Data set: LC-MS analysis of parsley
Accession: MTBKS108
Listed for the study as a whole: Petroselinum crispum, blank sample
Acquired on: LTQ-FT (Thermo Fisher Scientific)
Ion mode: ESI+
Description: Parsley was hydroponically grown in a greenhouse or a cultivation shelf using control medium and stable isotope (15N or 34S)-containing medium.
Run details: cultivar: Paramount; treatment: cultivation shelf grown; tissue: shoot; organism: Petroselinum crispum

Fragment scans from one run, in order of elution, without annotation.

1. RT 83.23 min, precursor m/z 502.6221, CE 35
mass=162.902, height=9; mass=443.308, height=100; mass=444.393, height=87; mass=484.333, height=8

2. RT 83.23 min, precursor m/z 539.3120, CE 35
mass=181.007, height=7; mass=240.165, height=9; mass=313.141, height=5; mass=337.232, height=6; mass=373.301, height=6; mass=449.547, height=5; mass=477.383, height=5; mass=479.468, height=13;
mass=494.485, height=7; mass=500.936, height=5; mass=502.430, height=45; mass=509.786, height=100; mass=510.426, height=5; mass=521.294, height=17; mass=530.076, height=18

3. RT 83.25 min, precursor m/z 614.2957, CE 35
mass=250.006, height=17; mass=261.105, height=18; mass=305.358, height=23; mass=345.332, height=23; mass=357.827, height=22; mass=411.499, height=26; mass=431.978, height=62; mass=484.465, height=18;
mass=485.381, height=35; mass=487.387, height=20; mass=493.535, height=16; mass=502.482, height=19; mass=515.385, height=35; mass=523.990, height=21; mass=534.445, height=17; mass=553.393, height=22;
mass=565.575, height=44; mass=569.073, height=22; mass=586.678, height=18; mass=595.482, height=100; mass=596.378, height=83; mass=597.602, height=34

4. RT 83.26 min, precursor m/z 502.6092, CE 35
mass=163.084, height=6; mass=181.025, height=5; mass=307.298, height=5; mass=443.302, height=100; mass=444.296, height=97; mass=484.502, height=13; mass=485.476, height=6

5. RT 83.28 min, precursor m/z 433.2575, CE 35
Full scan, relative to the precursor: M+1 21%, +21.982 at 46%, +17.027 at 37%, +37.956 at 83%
mass=147.039, height=7; mass=215.160, height=26; mass=233.256, height=30; mass=251.123, height=100; mass=269.118, height=31; mass=414.487, height=5; mass=415.263, height=21

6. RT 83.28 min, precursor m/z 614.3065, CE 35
mass=306.975, height=22; mass=328.393, height=18; mass=347.242, height=23; mass=391.181, height=20; mass=393.450, height=21; mass=395.254, height=20; mass=452.139, height=36; mass=467.423, height=22;
mass=469.120, height=19; mass=482.449, height=25; mass=520.866, height=28; mass=549.472, height=20; mass=553.621, height=39; mass=567.511, height=59; mass=568.567, height=23; mass=573.266, height=29;
mass=581.154, height=30; mass=582.398, height=24; mass=591.618, height=19; mass=595.474, height=100; mass=596.531, height=98; mass=597.421, height=29

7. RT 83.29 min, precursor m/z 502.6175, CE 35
mass=163.070, height=12; mass=181.103, height=4; mass=307.333, height=4; mass=443.292, height=92; mass=444.304, height=100; mass=484.296, height=18; mass=485.287, height=6

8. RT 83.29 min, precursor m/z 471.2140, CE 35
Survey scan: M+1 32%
mass=307.196, height=100; mass=308.354, height=25; mass=407.341, height=6; mass=408.423, height=5; mass=412.281, height=5; mass=430.010, height=6; mass=431.068, height=11; mass=440.947, height=5;
mass=448.530, height=4; mass=453.412, height=9; mass=454.434, height=7

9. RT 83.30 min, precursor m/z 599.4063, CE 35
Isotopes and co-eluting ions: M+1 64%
mass=182.069, height=16; mass=183.033, height=5; mass=185.052, height=9; mass=232.961, height=6; mass=243.985, height=9; mass=262.149, height=100; mass=263.163, height=13; mass=281.313, height=5;
mass=286.186, height=5; mass=347.269, height=6; mass=365.418, height=7; mass=373.338, height=6; mass=377.256, height=4; mass=391.206, height=9; mass=489.331, height=5; mass=502.344, height=6;
mass=507.487, height=64; mass=539.554, height=6; mass=541.631, height=5; mass=563.486, height=6; mass=580.586, height=36; mass=581.539, height=61

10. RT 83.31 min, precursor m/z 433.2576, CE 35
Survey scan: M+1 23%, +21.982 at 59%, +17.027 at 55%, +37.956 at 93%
mass=147.051, height=9; mass=215.185, height=29; mass=233.165, height=28; mass=251.152, height=100; mass=268.979, height=34; mass=414.447, height=5; mass=415.211, height=21

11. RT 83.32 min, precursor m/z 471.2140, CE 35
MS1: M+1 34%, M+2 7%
mass=217.962, height=12; mass=307.253, height=100; mass=324.667, height=4; mass=430.231, height=15; mass=452.434, height=6; mass=453.267, height=6

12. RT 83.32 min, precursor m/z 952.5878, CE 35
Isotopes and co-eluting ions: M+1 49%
mass=363.438, height=27; mass=609.941, height=38; mass=611.468, height=100; mass=632.832, height=86; mass=667.098, height=57; mass=699.755, height=25; mass=756.724, height=43; mass=770.555, height=42;
mass=789.442, height=26; mass=801.629, height=32; mass=805.623, height=42; mass=845.217, height=31; mass=850.380, height=32; mass=891.433, height=46; mass=893.539, height=24; mass=901.864, height=22;
mass=908.831, height=28; mass=915.939, height=22; mass=930.384, height=39; mass=933.788, height=69; mass=934.533, height=88; mass=935.916, height=62

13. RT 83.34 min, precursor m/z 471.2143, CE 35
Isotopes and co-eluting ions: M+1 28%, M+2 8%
mass=218.045, height=5; mass=307.195, height=100; mass=425.270, height=5; mass=430.171, height=11; mass=452.396, height=5; mass=453.205, height=9

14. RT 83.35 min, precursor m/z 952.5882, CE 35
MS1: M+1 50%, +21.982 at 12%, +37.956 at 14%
mass=271.186, height=17; mass=334.325, height=14; mass=425.246, height=17; mass=433.133, height=31; mass=470.103, height=22; mass=538.365, height=19; mass=571.544, height=24; mass=628.423, height=39;
mass=633.398, height=15; mass=657.176, height=20; mass=682.658, height=19; mass=735.584, height=31; mass=752.498, height=40; mass=780.000, height=20; mass=790.474, height=37; mass=816.645, height=15;
mass=830.629, height=18; mass=850.000, height=14; mass=933.778, height=59; mass=934.771, height=100; mass=936.031, height=14; mass=936.815, height=13

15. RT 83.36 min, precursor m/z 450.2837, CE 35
mass=251.196, height=4; mass=269.083, height=5; mass=337.405, height=5; mass=431.290, height=6; mass=432.929, height=100

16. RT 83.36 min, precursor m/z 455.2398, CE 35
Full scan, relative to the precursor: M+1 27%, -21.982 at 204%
mass=291.292, height=100; mass=313.311, height=32; mass=436.190, height=70; mass=437.220, height=21

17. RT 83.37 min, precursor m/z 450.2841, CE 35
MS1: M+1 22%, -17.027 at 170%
mass=251.145, height=5; mass=432.942, height=100

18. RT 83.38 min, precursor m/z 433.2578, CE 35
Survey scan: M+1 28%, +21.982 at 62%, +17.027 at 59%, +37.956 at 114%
mass=146.996, height=8; mass=215.207, height=24; mass=216.266, height=16; mass=233.194, height=27; mass=234.192, height=15; mass=251.128, height=100; mass=252.191, height=58; mass=269.028, height=31;
mass=270.027, height=17; mass=415.202, height=22; mass=416.292, height=21

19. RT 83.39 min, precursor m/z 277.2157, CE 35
mass=92.970, height=15; mass=94.951, height=14; mass=107.035, height=21; mass=121.000, height=45; mass=133.044, height=16; mass=135.115, height=92; mass=147.094, height=14; mass=149.043, height=100;
mass=161.041, height=16; mass=163.168, height=54; mass=175.152, height=12; mass=177.154, height=13; mass=181.137, height=14; mass=195.051, height=21; mass=207.161, height=16; mass=213.232, height=13;
mass=217.157, height=12; mass=221.137, height=28; mass=231.195, height=27; mass=235.176, height=23; mass=241.255, height=44; mass=259.239, height=75

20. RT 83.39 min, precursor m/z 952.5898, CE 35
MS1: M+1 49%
mass=646.832, height=35; mass=661.333, height=67; mass=669.660, height=81; mass=697.566, height=68; mass=707.646, height=62; mass=791.943, height=47; mass=813.041, height=100; mass=831.269, height=68;
mass=839.519, height=35; mass=849.660, height=39; mass=852.450, height=61; mass=857.043, height=35; mass=879.896, height=46; mass=892.537, height=56; mass=907.582, height=57; mass=909.760, height=45;
mass=911.078, height=63; mass=929.166, height=84; mass=934.699, height=61; mass=935.619, height=71; mass=938.011, height=39; mass=945.242, height=43

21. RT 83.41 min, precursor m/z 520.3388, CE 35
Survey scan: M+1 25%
mass=184.030, height=36; mass=185.020, height=10; mass=502.848, height=12; mass=503.468, height=100; mass=504.432, height=50

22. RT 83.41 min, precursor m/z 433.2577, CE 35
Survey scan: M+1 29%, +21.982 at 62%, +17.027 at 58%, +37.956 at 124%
mass=146.908, height=13; mass=149.179, height=4; mass=165.099, height=6; mass=215.143, height=21; mass=216.248, height=20; mass=233.116, height=29; mass=251.142, height=100; mass=252.165, height=77;
mass=269.138, height=34; mass=270.080, height=33; mass=415.099, height=17; mass=416.099, height=37

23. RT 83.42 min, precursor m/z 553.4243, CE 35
mass=185.016, height=6; mass=327.342, height=7; mass=341.278, height=6; mass=355.358, height=9; mass=365.242, height=6; mass=369.356, height=10; mass=383.400, height=8; mass=391.397, height=6;
mass=397.406, height=5; mass=411.456, height=7; mass=419.447, height=5; mass=423.436, height=6; mass=433.473, height=5; mass=445.365, height=5; mass=447.452, height=8; mass=465.381, height=5;
mass=469.469, height=5; mass=483.407, height=12; mass=499.600, height=8; mass=507.234, height=8; mass=517.521, height=76; mass=535.468, height=100

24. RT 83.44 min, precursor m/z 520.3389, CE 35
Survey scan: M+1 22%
mass=183.972, height=36; mass=185.084, height=12; mass=186.067, height=6; mass=503.413, height=81; mass=504.404, height=100

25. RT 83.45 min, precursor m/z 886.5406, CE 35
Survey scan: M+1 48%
mass=365.341, height=32; mass=424.455, height=27; mass=506.190, height=42; mass=587.734, height=40; mass=623.283, height=29; mass=660.509, height=23; mass=683.415, height=35; mass=704.218, height=38;
mass=724.069, height=74; mass=735.335, height=29; mass=737.635, height=29; mass=741.544, height=25; mass=752.463, height=29; mass=784.523, height=24; mass=797.564, height=21; mass=824.950, height=25;
mass=831.513, height=32; mass=835.659, height=31; mass=842.144, height=65; mass=853.653, height=31; mass=867.762, height=100; mass=868.566, height=68

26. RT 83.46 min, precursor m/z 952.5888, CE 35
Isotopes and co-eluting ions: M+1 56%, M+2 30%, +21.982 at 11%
mass=355.172, height=16; mass=503.319, height=19; mass=549.651, height=21; mass=588.303, height=16; mass=599.324, height=13; mass=603.121, height=16; mass=605.560, height=16; mass=633.523, height=33;
mass=673.287, height=14; mass=724.627, height=12; mass=733.422, height=24; mass=757.387, height=12; mass=764.689, height=29; mass=781.770, height=12; mass=789.565, height=23; mass=790.386, height=16;
mass=877.768, height=18; mass=889.383, height=17; mass=891.592, height=39; mass=935.192, height=100; mass=935.851, height=77; mass=937.887, height=43

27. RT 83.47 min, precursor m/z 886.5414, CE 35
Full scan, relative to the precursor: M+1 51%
mass=376.068, height=13; mass=471.557, height=13; mass=542.359, height=18; mass=561.428, height=14; mass=573.653, height=17; mass=591.741, height=17; mass=641.457, height=13; mass=702.571, height=25;
mass=711.261, height=16; mass=723.448, height=28; mass=751.019, height=15; mass=752.322, height=20; mass=756.498, height=17; mass=760.616, height=21; mass=783.449, height=15; mass=825.706, height=19;
mass=827.631, height=16; mass=842.479, height=36; mass=849.862, height=18; mass=857.436, height=17; mass=867.520, height=100; mass=868.590, height=69

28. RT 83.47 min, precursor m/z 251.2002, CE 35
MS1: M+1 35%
mass=81.012, height=5; mass=94.973, height=9; mass=109.035, height=9; mass=111.056, height=4; mass=119.010, height=6; mass=121.044, height=9; mass=123.133, height=9; mass=133.072, height=12;
mass=135.116, height=17; mass=137.103, height=14; mass=145.104, height=5; mass=149.114, height=10; mass=151.108, height=10; mass=155.052, height=5; mass=159.105, height=4; mass=169.000, height=6;
mass=181.053, height=7; mass=187.202, height=5; mass=191.211, height=4; mass=195.104, height=10; mass=215.236, height=92; mass=233.199, height=100

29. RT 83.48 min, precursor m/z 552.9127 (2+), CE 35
mass=277.372, height=4; mass=327.353, height=6; mass=337.245, height=5; mass=341.334, height=6; mass=357.398, height=4; mass=365.279, height=4; mass=367.394, height=4; mass=369.331, height=12;
mass=383.444, height=10; mass=397.499, height=6; mass=411.457, height=7; mass=419.323, height=6; mass=433.476, height=5; mass=445.503, height=5; mass=447.469, height=13; mass=461.507, height=6;
mass=465.433, height=6; mass=483.351, height=12; mass=499.572, height=15; mass=507.315, height=11; mass=517.449, height=71; mass=535.480, height=100

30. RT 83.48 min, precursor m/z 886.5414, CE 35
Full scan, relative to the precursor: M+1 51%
mass=313.347, height=41; mass=394.307, height=18; mass=454.222, height=85; mass=549.311, height=26; mass=631.174, height=26; mass=661.462, height=21; mass=692.603, height=21; mass=701.303, height=20;
mass=715.133, height=23; mass=723.247, height=15; mass=725.602, height=17; mass=734.779, height=60; mass=745.958, height=15; mass=749.466, height=20; mass=752.450, height=27; mass=753.924, height=33;
mass=772.487, height=29; mass=773.624, height=21; mass=822.987, height=34; mass=859.634, height=21; mass=868.756, height=100; mass=869.697, height=90
